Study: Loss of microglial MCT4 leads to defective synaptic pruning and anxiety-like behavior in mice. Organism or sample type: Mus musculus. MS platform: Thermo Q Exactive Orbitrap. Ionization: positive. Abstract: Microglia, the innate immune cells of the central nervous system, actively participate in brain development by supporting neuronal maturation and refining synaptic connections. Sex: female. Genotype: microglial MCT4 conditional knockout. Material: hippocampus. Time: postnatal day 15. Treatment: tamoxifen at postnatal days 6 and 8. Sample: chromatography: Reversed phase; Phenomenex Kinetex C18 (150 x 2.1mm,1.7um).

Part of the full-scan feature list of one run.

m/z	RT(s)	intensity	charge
188.458	2	3.0e4	-
182.979	2	9.6e4	-
125.961	2	3.6e4	-
104.107	2	3.2e4	-
86.006	2	3.9e4	-
231.971	2	3.0e4	-
112.520	3	3.5e4	-
129.066	3	2.8e4	-
133.975	4	1.0e5	-
111.055	4	3.8e4	-
213.185	4	2.5e4	-
191.935	4	2.5e4	-
88.953	4	2.7e4	-
154.942	4	2.5e4	-
247.965	4	2.5e4	-
131.980	4	3.3e4	-
90.529	5	1.0e5	-
69.070	5	2.7e4	-
112.520	5	5.8e4	-
94.521	5	4.2e4	-
141.964	5	3.7e4	-
110.009	5	3.5e4	-
199.133	5	3.1e4	-
74.975	5	2.3e4	-
99.535	5	2.2e4	-
135.946	5	3.1e4	-
132.066	5	3.0e4	-
109.516	5	2.9e4	-
88.525	6	5.7e4	-
124.039	7	5.5e4	-
154.984	7	1.6e5	-
131.969	7	4.7e4	-
231.971	7	3.3e4	-
225.131	7	3.3e4	-
228.232	7	2.8e4	-
323.888	7	2.7e4	-
139.999	7	2.6e4	-
68.993	7	3.2e5	-
110.017	7	1.6e5	-
141.953	7	5.6e4	-
78.500	7	3.8e4	-
141.964	7	3.7e4	-
100.529	7	3.6e4	-
138.991	7	3.5e4	-
187.964	7	3.1e4	-
88.953	7	2.8e4	-
188.458	7	2.8e4	-
126.028	7	2.7e4	-
133.979	7	2.7e4	-
169.009	7	2.6e4	-
104.107	8	5.5e4	-
112.520	8	4.8e4	-
143.107	8	3.7e4	-
211.132	8	3.4e4	-
227.201	8	3.1e4	-
128.046	8	2.3e4	-
111.023	8	7.0e4	-
209.154	8	2.7e4	-
100.029	8	3.5e4	-
154.980	8	3.3e4	-
118.065	8	2.6e4	-
145.954	9	2.2e4	-
226.951	9	8.3e4	-
131.979	9	4.7e4	-
141.965	9	4.2e4	-
181.084	9	3.5e4	-
247.965	9	3.3e4	-
226.016	9	3.3e4	-
89.002	9	3.3e4	-
70.065	9	2.9e4	-
318.887	9	2.8e4	-
191.935	9	2.7e4	-
130.522	9	2.6e4	-
296.971	9	4.1e4	-
235.960	9	3.6e4	-
210.933	9	2.7e4	-
103.034	9	2.6e4	-
130.050	9	2.4e4	-
184.486	10	3.0e4	-
138.055	10	2.6e4	-
201.972	10	3.0e4	-
103.532	10	2.8e4	-
99.516	10	3.5e4	-
159.966	11	6.7e4	-
131.969	11	3.8e4	-
132.531	11	3.6e4	-
94.065	11	3.3e4	-
109.065	11	2.5e4	-
130.492	11	3.6e4	-
119.957	11	3.1e4	-
117.935	12	3.1e4	-
186.118	12	3.1e4	-
99.015	12	2.1e4	-
110.025	12	1.4e5	-
133.975	12	1.0e5	-
110.027	12	4.7e4	-
181.015	12	4.5e4	-
181.122	12	3.7e4	-
225.132	12	3.5e4	-
85.029	12	2.7e4	-
96.961	13	1.7e5	-
113.960	13	1.5e5	-
119.025	13	5.3e4	-
112.520	13	4.3e4	-
209.970	13	3.4e4	-
121.027	13	3.1e4	-
98.071	13	2.6e4	-
183.138	13	2.5e4	-
98.509	13	1.3e5	-
140.992	13	3.4e4	-
125.961	13	3.1e4	-
154.984	13	1.5e5	-
131.969	13	4.4e4	-
184.990	13	4.4e4	-
131.979	13	4.4e4	-
167.006	13	3.8e4	-
110.016	14	1.8e5	-
154.486	14	1.0e5	-
116.524	14	4.1e4	-
164.067	14	3.7e4	-
104.107	14	4.8e4	-
296.971	14	4.0e4	-
82.519	14	2.7e4	-
110.026	15	5.6e4	-
98.517	15	5.0e4	-
155.001	15	4.9e4	-
241.216	15	3.7e4	-
227.128	15	3.3e4	-
98.060	15	3.3e4	-
110.009	15	3.2e4	-
312.943	15	2.3e5	-
140.022	15	1.1e5	-
133.975	15	9.9e4	-
225.996	15	5.6e4	-
112.520	15	5.2e4	-
173.079	15	4.3e4	-
168.010	15	4.0e4	-
141.964	15	3.9e4	-
228.232	15	3.3e4	-
139.497	15	3.3e4	-
157.123	15	3.1e4	-
141.994	15	3.1e4	-
168.016	15	2.9e5	-
110.024	15	2.2e5	-
131.979	15	5.6e4	-
104.532	15	3.9e4	-
282.905	15	3.9e4	-
103.532	15	3.7e4	-
112.038	15	3.6e4	-
136.076	15	3.5e4	-
212.001	15	3.4e4	-
215.980	15	3.4e4	-
97.040	15	3.3e4	-
215.016	15	3.3e4	-
211.169	15	3.3e4	-
275.938	15	2.7e4	-
127.023	15	2.7e4	-
193.974	16	1.4e5	-
164.136	16	3.5e4	-
154.996	16	1.4e5	-
124.039	16	6.0e4	-
182.996	16	4.5e4	-
126.537	16	4.2e4	-
232.928	16	4.1e4	-
249.970	16	3.8e4	-
181.084	16	3.7e4	-
143.963	16	3.6e4	-
125.972	16	3.3e4	-
206.939	16	3.2e4	-
234.170	16	2.9e4	-
100.513	16	2.6e4	-
123.049	16	1.5e5	-
187.964	16	3.3e4	-
105.021	16	3.0e4	-
132.066	16	2.9e4	-
131.980	17	4.5e4	-
169.998	17	3.6e4	-
141.979	17	3.4e4	-
213.185	17	3.2e4	-
122.060	17	2.7e4	-
183.986	17	1.3e5	-
94.547	17	5.5e4	-
125.003	17	3.3e4	-
195.099	17	3.2e4	-
329.918	17	3.0e4	-
100.112	17	2.9e4	-
187.133	17	2.7e4	-
137.096	17	2.6e4	-
170.958	17	4.6e4	-
124.041	17	3.7e4	-
226.016	17	3.2e4	-
114.017	17	2.7e4	-
122.097	17	2.4e4	-
111.541	18	2.2e5	-
101.509	18	6.5e4	-
124.544	18	4.4e4	-
112.519	18	4.2e4	-
72.045	18	3.0e4	-
121.027	18	2.7e4	-
68.993	18	3.7e5	-
133.975	18	8.9e4	-
211.132	18	4.3e4	-
169.008	18	3.8e4	-
129.959	18	3.6e4	-
200.991	18	2.9e4	-
130.492	18	4.2e4	-
78.500	18	3.4e4	-
138.055	18	3.1e4	-
197.117	18	2.6e4	-
141.965	19	4.3e4	-
348.071	19	3.9e4	-
236.957	19	3.6e4	-
72.009	19	3.5e4	-
109.065	19	2.9e4	-
113.960	19	1.5e5	-
227.201	19	4.2e4	-
231.971	19	3.7e4	-
110.009	19	3.6e4	-
130.050	19	2.7e4	-
127.972	19	3.5e4	-
269.921	19	3.4e4	-
275.960	19	3.4e4	-
142.991	19	3.0e4	-
173.117	20	3.3e4	-
199.133	20	3.2e4	-
166.991	20	3.1e4	-
131.011	20	2.9e4	-
220.891	20	2.9e4	-
272.919	20	2.6e4	-
154.985	20	1.4e5	-
98.509	20	1.3e5	-
288.922	20	8.8e4	-
366.865	20	6.7e4	-
98.961	20	3.7e4	-
275.938	20	2.8e4	-
113.969	20	9.8e4	-
371.036	20	3.7e4	-
184.486	20	3.6e4	-
208.944	20	3.2e4	-
199.076	20	3.2e4	-
141.994	20	3.1e4	-
124.041	21	3.8e4	-
86.007	21	3.3e4	-
121.101	21	3.8e4	-
318.887	21	3.3e4	-
70.065	21	3.0e4	-
112.520	21	5.0e4	-
241.216	21	3.8e4	-
81.520	22	1.7e5	-
119.014	22	3.3e4	-
117.970	22	3.0e4	-
119.957	22	3.2e4	-
88.525	22	5.5e4	-
67.510	22	2.9e4	-
141.953	23	6.3e4	-
131.969	23	5.3e4	-
188.458	23	4.4e4	-
225.131	23	4.3e4	-
125.003	23	4.2e4	-
133.975	23	8.3e4	-
111.023	23	7.3e4	-
104.532	23	4.3e4	-
112.956	23	3.6e4	-
100.039	23	3.5e4	-
104.512	23	3.4e4	-
197.154	23	3.2e4	-
171.138	23	2.1e4	-
183.986	24	1.4e5	-
131.980	24	5.2e4	-
261.917	24	4.3e4	-
100.030	24	4.3e4	-
232.928	24	3.9e4	-
104.107	24	3.8e4	-
112.510	24	4.5e4	-
127.112	24	3.5e4	-
172.953	24	4.0e4	-
132.066	24	3.6e4	-
181.123	24	3.6e4	-
136.076	24	3.4e4	-
153.033	24	3.3e4	-
100.529	24	3.0e4	-
130.050	25	3.3e4	-
169.998	25	3.0e4	-
195.099	25	2.8e4	-
88.509	25	3.0e5	-
120.981	25	2.2e5	-
154.984	25	1.6e5	-
90.507	25	1.3e5	-
133.975	25	1.0e5	-
98.995	25	6.4e4	-
391.284	25	4.4e4	-
155.071	25	4.2e4	-
129.091	25	3.6e4	-
138.991	25	3.5e4	-
213.185	25	3.2e4	-
257.968	25	2.4e4	-
131.011	25	2.3e4	-
111.023	25	5.3e4	-
89.504	25	4.9e4	-
112.520	25	4.1e4	-
199.076	25	3.7e4	-
119.014	25	3.2e4	-
107.951	25	3.1e4	-
169.008	25	3.1e4	-
139.999	25	2.7e4	-
98.071	25	2.5e4	-
83.039	26	3.3e4	-
97.029	26	3.0e4	-
225.996	26	2.6e4	-
121.027	26	4.0e4	-
371.036	26	3.6e4	-
211.132	26	3.6e4	-
140.992	26	3.5e4	-
382.837	26	3.4e4	-
141.994	26	3.3e4	-
234.170	26	3.2e4	-
82.519	26	3.0e4	-
208.944	26	2.9e4	-
98.509	27	1.4e5	-
88.953	27	3.6e4	-
142.956	27	2.4e4	-
184.990	27	4.1e4	-
151.076	27	2.8e4	-
228.232	27	2.6e4	-
112.519	28	4.5e4	-
143.107	28	3.8e4	-
172.953	28	3.0e4	-
141.979	28	3.6e4	-
67.996	28	3.1e4	-
170.961	28	2.9e4	-
111.541	29	1.9e5	-
115.029	29	7.0e4	-
174.999	29	6.7e4	-
173.117	29	4.5e4	-
151.983	29	3.4e4	-
167.006	29	3.2e4	-
199.133	29	2.8e4	-
209.970	30	4.3e4	-
124.544	30	3.6e4	-
131.082	30	3.1e4	-
100.513	30	2.5e4	-
121.101	30	4.1e4	-
119.957	30	3.4e4	-
157.123	30	4.1e4	-
110.009	30	3.3e4	-
106.963	30	2.6e4	-
112.520	31	5.0e4	-
94.521	31	4.0e4	-
225.996	31	3.7e4	-
125.961	31	3.6e4	-
124.087	31	3.5e4	-
130.050	31	3.4e4	-
91.528	31	3.2e4	-
103.532	31	2.7e4	-
110.016	32	2.1e5	-
209.946	32	1.9e5	-
236.907	32	1.8e5	-
212.012	32	1.3e5	-
213.983	32	8.6e4	-
90.524	32	6.5e4	-
141.953	32	6.0e4	-
182.996	32	5.6e4	-
201.991	32	4.9e4	-
168.010	32	4.5e4	-
120.015	32	4.4e4	-
184.961	32	4.2e4	-
123.965	32	3.6e4	-
348.070	32	3.6e4	-
111.537	32	3.4e4	-
260.924	32	3.3e4	-
129.091	32	3.2e4	-
170.958	32	3.0e4	-
188.979	32	2.7e4	-
111.081	32	2.6e4	-
83.058	32	7.7e4	-
83.063	32	7.4e4	-
166.991	32	5.1e4	-
119.025	32	4.0e4	-
149.024	32	3.9e4	-
261.917	32	3.8e4	-
133.979	32	3.7e4	-
130.492	32	3.6e4	-
183.138	32	3.5e4	-
116.524	32	3.3e4	-
173.079	32	3.2e4	-
115.017	32	3.0e4	-
104.107	32	7.0e4	-
93.015	32	5.4e4	-
97.534	32	3.9e4	-
170.961	32	3.8e4	-
222.504	32	3.6e4	-
82.519	32	2.8e4	-
109.516	33	3.5e4	-
133.927	33	3.2e4	-
112.018	33	5.5e5	-
154.999	33	7.7e4	-
141.965	33	5.3e4	-
112.972	33	4.0e4	-
129.959	33	3.2e4	-
203.223	33	4.4e5	-
